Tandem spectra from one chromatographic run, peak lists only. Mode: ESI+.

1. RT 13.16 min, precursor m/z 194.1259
strong (>30%): 105.0704 107.0492 135.0452
medium (5-30%): 78.0409 79.0530 89.0361 90.0431 104.0591 106.0713 106.0801 121.0612 123.0738 133.0665 133.9664 135.0638 136.0469 149.0597 155.9726
weak (<5%): 95.0512 103.0605 107.0979 115.0571 117.0360 128.9296 133.0537 134.9765 136.8540 140.9493 143.9952 149.9691 150.9624 167.0702 187.9965 188.9737 191.0988 192.1392

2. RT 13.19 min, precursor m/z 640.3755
strong (>30%): 337.2745
medium (5-30%): 109.1018 140.0675 151.1487 177.1202 188.0889 188.0993 189.1779 210.0018 214.1146 220.0327 222.1085 271.8013 286.0674 304.0784 329.0090 331.0085 335.8246 336.8409 337.3069 338.2718 366.9577 441.7690 447.9390 462.8315 470.7792 483.0290 499.7431 516.0469 521.1436 537.8079 556.3056 580.0905 593.6334 624.2787 638.3948

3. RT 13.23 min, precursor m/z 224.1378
strong (>30%): 91.0552 93.0705 121.0640 165.0535 165.0695
medium (5-30%): 73.9102 77.0393 92.0574 115.9669 116.9747 117.9818 119.0509 132.9549 143.9861 145.0756 146.9735 148.9662 149.0239 161.9699 163.9644 166.0607 171.9792 173.0046 175.0199 177.9580 178.0648 178.1261 178.9586 179.9808 190.1097 197.1072 200.9709 206.0870 209.1065 218.9826 222.1062

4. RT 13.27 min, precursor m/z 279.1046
strong (>30%): 149.0216 219.0580 255.9083
medium (5-30%): 121.0292 139.0511 142.9904 149.0463 150.9719 152.0610 153.0878 153.9565 159.9726 171.0450 173.0550 183.0317 188.9317 190.1055 191.0121 195.0210 201.0788 204.0002 209.9752 215.1979 220.0648 223.2415 241.8882 244.9336 248.9264 252.9080 253.9047 254.8960 255.8931 257.9995 268.9143 271.9244 277.1067

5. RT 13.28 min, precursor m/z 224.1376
strong (>30%): 91.0563 93.0709 119.0488 121.0659 132.9603 165.0559
medium (5-30%): 81.0361 83.9390 94.0836 102.0761 116.9731 126.9677 133.0891 133.9736 135.0406 135.0495 135.9690 146.9847 149.0276 153.0101 155.9764 156.9760 161.9677 163.0366 166.0745 166.0883 179.9737 179.9942 185.9264 185.9514 187.9608 196.0206 198.9916 206.1288 212.9269 222.1085

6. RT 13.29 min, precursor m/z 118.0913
strong (>30%): 85.9622 105.0390 113.9645
medium (5-30%): 87.9249

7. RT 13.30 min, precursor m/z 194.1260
strong (>30%): 107.0496 133.0643 135.0456
medium (5-30%): 79.0550 96.0538 96.0793 105.0688 129.9415 134.0125 136.0470 136.0647 151.0358 165.9522 169.9576 176.0807 177.0571 179.0979 192.0120 192.1350
weak (<5%): 95.0453 123.9636 135.0708 135.9440 137.8533

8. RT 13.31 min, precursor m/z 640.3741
strong (>30%): 188.0912 337.2732 337.2778 556.3029 622.3378
medium (5-30%): 95.0883 122.0597 140.0729 152.0692 170.0822 188.1059 189.0967 189.1053 198.9549 206.1044 220.0326 220.0411 230.0952 270.0728 294.0730 304.0807 338.2754 371.9303 377.3347 478.3040 556.2735 556.3239 556.3309 557.3035 586.3118 604.3096 604.3265 606.3353 622.3757 622.4290 623.3378

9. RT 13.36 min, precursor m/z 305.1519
strong (>30%): 193.0139
medium (5-30%): 81.0328 109.0287 137.0246 165.0180 194.0191 211.0245 234.0379
weak (<5%): 107.0139 113.0576 138.0599 166.0181 192.9935 195.0162 195.0206 195.0251 211.0450 212.0265 225.0405 235.0428 253.0683 253.0716

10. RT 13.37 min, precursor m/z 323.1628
strong (>30%): 165.0191 193.0145 305.1404
medium (5-30%): 109.0284 137.0237 194.0171 211.0242 306.1455
weak (<5%): 81.0346 107.0134 113.1352 119.0151 138.0261 165.0517 166.0206 183.0273 193.0475 193.0703 195.0181 212.0289 234.0419 235.0647 253.0713 306.1101 306.1744

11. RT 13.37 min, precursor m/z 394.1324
strong (>30%): 83.0898 136.0332 142.0693 143.0819 144.9945 151.9742 161.0121 168.9851 175.0827 177.1651 178.9893 182.9307 187.0071 193.0145 195.1220 211.1414 228.9059 230.9801 237.1641 240.9653 250.9860 251.8525 253.1929 258.9780 259.0062 261.9982 293.2336 311.8593 318.9987 323.1599 345.9256 346.9257 366.7937 367.8485 375.3035 377.3257

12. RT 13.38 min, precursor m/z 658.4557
strong (>30%): 201.0931 202.1010 246.0944 323.1515
medium (5-30%): 89.0581 115.9669 118.1033 140.9875 174.0048 175.0483 184.0901 187.1704 201.1070 203.1091 208.9981 248.0855 305.1389 305.1643 305.1884 312.9470 330.8275 340.1729 346.1705 363.9084 387.8352 435.7855 502.1758 539.0760 557.9733 579.0844 614.4384 615.4308 617.1012 623.5485 633.5962 656.6149

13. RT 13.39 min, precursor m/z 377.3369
strong (>30%): 81.0692 95.0856 107.0679 134.0072 140.0711 145.0221 149.0650 156.9808 157.1023 159.0427 159.1185 160.0733 165.0277 174.9945 182.0766 205.2199 210.0284 214.9886 226.8931 229.1005 232.8882 232.9746 247.8841 248.9940 281.0167 287.1626 295.0347 297.0256 298.8409 307.0524 309.0246 311.0299 324.8876 369.8577 371.1115
medium (5-30%): 185.1174

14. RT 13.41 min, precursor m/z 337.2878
strong (>30%): 97.1001 165.0169 193.0155 288.8823 305.1424
medium (5-30%): 81.0347 81.0719 94.9438 95.0826 95.0960 97.0647 99.0139 128.1105 137.0314 137.0457 141.9836 209.8820 211.0324 221.8877 223.8893 224.9006 225.9418 248.0312 254.8896 262.9407 263.8972 267.9362 287.8635 293.2099 295.9081 303.3193 312.8658 317.8296 320.9399 326.9659 330.1040

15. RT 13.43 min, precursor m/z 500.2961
strong (>30%): 115.9653 157.0950 164.0056 172.9865 187.9692 195.0018 196.9755 199.1234 214.0116 232.9046 235.9351 239.1201 259.2008 262.0453 273.8951 275.9459 278.7911 295.9134 313.2856 346.7433 346.9030 346.9343 363.9756 375.1404 384.0520 394.1155 394.1302 394.1349 394.1616 413.1311 413.9802 431.9496 435.5338 438.8972 452.7828 485.3218

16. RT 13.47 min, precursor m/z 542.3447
strong (>30%): 107.0853 121.0730 140.0628 157.0585 164.0684 201.1504 229.9911 256.9212 266.1151 285.2427 298.9745 300.8369 306.0126 325.9342 326.8579 338.3233 360.9243 375.1226 395.8563 396.7614 398.1255 404.0702 406.8629 432.7426 446.2754 456.8506 466.7722 480.8268 483.2385 483.2544 484.2534 485.7468 497.7706 502.2754 518.3587 523.0640

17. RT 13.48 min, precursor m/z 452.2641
strong (>30%): 184.0761
medium (5-30%): 98.9865 107.0869 109.0986 121.0696 124.9980 131.9806 134.9730 134.9997 140.0639 173.0067 178.9770 185.0757 185.0966 203.0415 217.8831 225.0131 231.0673 272.8852 322.8695 325.0670 335.7798 344.7679 350.0693 352.2035 363.9348 369.1516 393.8347 409.2316 414.7561 427.9091 432.3093 434.2307 443.0312 446.9321 450.2717

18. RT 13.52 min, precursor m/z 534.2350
strong (>30%): 473.1645 474.1644 475.1601
medium (5-30%): 153.0221 167.0367 193.0491 195.0745 197.0467 205.0555 206.9455 215.9550 226.9429 228.9417 243.9289 246.9509 264.9594 290.9931 291.1626 292.9719 377.0789 471.1628 471.1814 472.1636 473.2055 473.2740 473.4170 485.0202 489.1768 490.4377
weak (<5%): 169.0449 233.9571 293.9889 347.0188 376.0593 472.1475 473.1093

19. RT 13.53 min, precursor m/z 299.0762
strong (>30%): 79.0516 95.0498 116.9689 123.1197 152.0667 166.0804 168.9812 175.1476 209.0158 210.8981 211.9274 220.9261 224.9419 225.0223 225.1257 227.0246 231.9128 235.8904 237.9049 248.8887 251.9111 258.2234 259.8889 267.0049 268.9942 271.9189 282.2679 284.0333
medium (5-30%): 86.0616 126.1016 169.1524 192.0396 215.9959 226.0476 227.9111 239.0018

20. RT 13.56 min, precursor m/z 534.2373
strong (>30%): 104.1095 119.0852 125.0004 169.0210 171.0328 184.0733 190.0106 205.0424 225.1004 226.9450 234.0742 240.1510 330.1792 340.8198 348.0159 394.2045 437.4009 468.7323 473.1471 473.1845 474.1713 474.1915 476.9877 488.8931
medium (5-30%): 105.0343 109.0970 145.9861 148.9698 188.8897 297.0521 321.0390 324.0219 345.0892 359.8201 449.7002 456.3372

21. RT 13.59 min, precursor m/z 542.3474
strong (>30%): 104.1070 483.2458 483.2508
medium (5-30%): 95.0809 95.0833 105.1120 123.1146 133.0997 146.9857 164.1037 164.9944 184.0748 199.1278 199.1580 212.0923 226.9024 240.2411 311.8351 318.0290 337.2775 343.8278 360.8604 361.1949 373.0975 454.7851 483.2821 483.4834 484.2570 523.2935
weak (<5%): 103.0793 124.1205 156.8879 194.9975 334.9221 337.0237 449.8561

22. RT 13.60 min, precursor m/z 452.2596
strong (>30%): 104.1077 184.0748
medium (5-30%): 98.9850 104.1206 124.9966 184.0953 210.9480 313.2798 313.2849 320.9174 432.8893 434.2289
weak (<5%): 83.0815 86.1028 87.1000 96.0899 98.1051 149.1417 157.1142 160.0831 184.1066 185.0800 201.0332 287.0693 295.2002 304.1357 338.2220 346.8717 352.8618 373.7719 378.7933 381.8084 391.9432 420.2520 432.9111 434.8722

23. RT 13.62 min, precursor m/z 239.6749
strong (>30%): 158.9713 165.1063 218.1356 218.1482
medium (5-30%): 92.0546 95.0886 96.9336 100.0846 103.0420 114.9439 120.0662 131.9718 132.9973 134.9197 140.0548 147.0070 150.0461 153.9698 155.9708 156.0817 161.0763 164.9657 167.1198 171.1031 173.0711 173.0852 174.0715 174.9734 181.0844 193.0912 198.9226 201.0441 203.0809 211.1281 228.1169 229.1029

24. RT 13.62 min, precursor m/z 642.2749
strong (>30%): 87.0658 98.9957 104.1084 105.1081 107.9950 121.1000 140.0585 146.9805 146.9977 165.0641 173.0248 203.0077 209.0601 210.9391 230.9080 250.9133 285.0162 305.9877 312.9173 338.7994 371.9009 373.2305 441.1291 444.8149 456.9686 497.7970 522.3451 535.1701 551.8073 553.2718 587.6736 591.7815 597.0663 598.4474 624.2141 624.2446

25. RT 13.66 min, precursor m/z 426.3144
strong (>30%): 313.2774 323.8387 328.3226 328.3404 358.8229 364.8247 367.2746
medium (5-30%): 102.9627 125.1339 140.0621 155.0137 158.9189 167.8845 186.8879 192.0142 210.0751 220.0533 234.9439 242.8726 243.9234 265.1845 270.8584 270.9189 271.8772 282.1599 290.3128 295.0793 320.8443 321.8267 323.0802 329.3147 356.0695 379.8249 384.8445 388.8913 406.8568

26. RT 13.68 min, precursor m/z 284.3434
strong (>30%): 228.8955 233.9013 251.9108 256.8931 279.9128
medium (5-30%): 85.1043 115.9621 116.9724 147.0051 148.9597 155.1078 171.9874 220.8875 226.8969 230.8894 231.8988 234.8993 235.8851 236.8801 238.8777 238.8930 246.8966 246.9066 251.1972 251.9426 253.9145 254.8878 258.8810 259.9068 261.8960 262.8933 269.9256 269.9309 269.9357 280.9086 281.9022

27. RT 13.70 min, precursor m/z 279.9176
strong (>30%): 149.0229 171.0342 219.0548
medium (5-30%): 76.9319 81.0651 85.0845 92.9468 93.0687 128.0659 131.9789 141.1021 147.0924 153.9356 170.0116 173.0593 177.9732 201.0723 202.0939 206.8790 209.0089 211.8894 217.0141 219.0677 220.0566 229.8960 233.0495 236.9285 245.2305 246.0343 246.9066 247.9155 254.8997 258.9299 260.2371 269.9421 278.1194

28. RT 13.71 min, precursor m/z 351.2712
strong (>30%): 103.0767 218.8937 251.9093 286.8767 286.8920 286.9094 304.8771 309.9495
medium (5-30%): 154.9420 163.1481 176.1031 186.9235 194.9270 209.0257 217.8869 225.8866 228.9106 233.9454 239.0705 241.0414 241.8907 266.9424 284.8845 284.9620 292.2880 302.8530 304.8995 306.8837 308.8659 309.8730 310.8978 311.8973 313.9472 323.8841 327.9133 329.8872

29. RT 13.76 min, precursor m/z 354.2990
strong (>30%): 103.0767 288.8785
medium (5-30%): 101.0902 101.0979 112.9633 115.9653 132.9956 133.9724 140.9949 149.0539 163.1345 168.0611 195.1258 195.1750 215.1626 217.0366 218.8921 223.0107 234.8923 235.0261 244.9094 259.1590 266.0003 266.8949 272.8372 307.8820 313.1747 314.1588 319.1711 329.9261 330.8806 330.9251 335.2248 347.8948 351.8376 352.1652

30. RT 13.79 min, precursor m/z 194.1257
strong (>30%): 107.0504 135.0455
medium (5-30%): 89.0452 95.0516 105.0359 105.0716 105.0801 133.0651 134.0676 134.9588 135.0157
weak (<5%): 79.0530 80.0840 81.0348 90.0432 90.0519 96.8929 105.0626 106.9666 108.0570 108.0920 109.0539 112.9113 117.9370 123.9637 133.8744 135.1545 136.0440 137.0529 145.9676 152.9837 167.0723 171.9512 172.9946 175.8107 192.1373
